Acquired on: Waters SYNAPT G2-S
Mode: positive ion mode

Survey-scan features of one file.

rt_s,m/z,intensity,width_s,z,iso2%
7,196.9622,1.6e2,9,-,-
8,305.1586,5.5e2,4,-,-
8,327.2527,3.3e2,11,-,-
8,224.8779,2.3e2,7,-,-
9,555.3794,3.5e2,10,-,-
10,143.9963,2.0e2,9,-,-
13,212.0168,3.1e2,10,-,-
14,230.2478,3.8e2,8,-,-
15,100.0244,2.7e2,8,-,-
16,149.0134,7.2e2,14,-,-
16,116.9764,3.9e2,8,-,-
16,290.0744,2.6e2,7,-,-
18,293.1084,3.8e2,11,-,-
18,318.1654,3.5e2,9,-,-
22,72.9369,4.1e3,8,-,-
22,261.6462,3.7e3,7,-,-
22,261.3877,2.8e3,9,-,-
22,303.5923,2.5e3,10,-,-
22,325.6686,2.0e3,9,-,-
22,325.4943,1.6e3,7,-,-
23,303.1139,5.5e6,7,1,1
23,341.0696,3.1e4,15,1,8
23,113.9636,2.1e4,9,-,-
23,131.9297,9.2e3,10,-,-
23,277.1798,7.9e3,7,1,-
23,293.0891,7.9e3,9,1,-
23,225.1020,7.6e3,7,1,-
23,429.1215,7.4e3,8,1,-
23,131.9741,7.3e3,8,-,-
23,241.0769,6.5e3,8,1,-
23,299.0823,6.1e3,8,1,-
23,403.0388,5.3e3,7,-,-
23,261.6032,5.0e3,8,-,-
23,661.1406,4.8e3,6,1,53
23,301.0979,4.6e3,7,-,-
23,265.0746,4.6e3,9,-,-
23,261.6331,4.5e3,8,-,-
23,659.1398,4.4e3,6,-,-
23,142.0650,4.4e3,8,-,-
23,303.7173,4.3e3,6,-,-
23,167.9934,4.2e3,7,-,-
23,149.9402,4.1e3,10,-,-
23,121.0447,4.0e3,8,-,-
23,91.0540,3.7e3,8,-,-
23,303.6886,3.6e3,8,-,-
23,303.6714,3.4e3,8,-,-
23,133.9270,3.4e3,10,-,-
23,261.5902,3.4e3,8,-,-
23,261.5277,3.4e3,7,-,-
23,303.7421,3.2e3,9,-,-
23,331.1877,3.2e3,8,-,-
23,96.0441,3.2e3,7,-,-
23,255.0562,3.2e3,8,-,-
23,139.9876,3.1e3,8,-,-
23,149.0598,3.1e3,8,-,-
23,261.5798,3.1e3,10,-,-
23,283.1077,3.0e3,8,-,-
23,128.9507,2.8e3,14,-,-
23,292.2013,2.7e3,7,-,-
23,357.1380,2.7e3,9,-,-
23,461.0151,2.6e3,8,-,-
23,261.5114,2.6e3,6,-,-
23,381.0850,2.5e3,10,-,-
23,303.6988,2.5e3,4,-,-
23,393.2188,2.5e3,5,-,-
23,261.4232,2.5e3,9,-,-
23,246.8625,2.5e3,6,-,-
23,325.7133,2.3e3,13,-,-
23,141.9584,2.2e3,9,-,-
23,325.8128,2.2e3,13,-,-
23,303.6204,2.2e3,7,-,-
23,317.1300,2.2e3,7,-,-
23,261.5405,2.2e3,13,-,-
23,116.9722,2.2e3,9,-,-
23,261.5049,2.1e3,9,-,-
23,303.5851,2.0e3,7,-,-
23,325.6154,2.0e3,12,-,-
23,537.1600,1.9e3,12,-,-
23,481.1267,1.8e3,4,-,-
23,457.1917,1.7e3,7,-,-
23,166.0825,1.7e3,8,-,-
23,139.9236,1.7e3,8,-,-
23,325.7813,1.7e3,13,-,-
23,275.0820,1.7e3,8,-,-
23,177.0882,1.6e3,9,-,-
23,325.5851,1.5e3,10,-,-
23,325.6313,1.5e3,9,-,-
23,154.9902,1.5e3,10,-,-
23,141.9209,1.4e3,10,-,-
23,325.3950,1.4e3,11,-,-
23,230.8898,1.4e3,6,-,-
23,98.9613,1.3e3,8,-,-
23,283.0848,1.3e3,10,-,-
23,391.1433,1.3e3,5,-,-
23,90.9031,1.3e3,9,-,-
23,151.9374,1.2e3,10,-,-
23,137.9642,1.2e3,14,-,-
23,141.9836,1.2e3,14,-,-
23,172.9562,1.2e3,11,-,-
23,425.2015,1.1e3,5,-,-
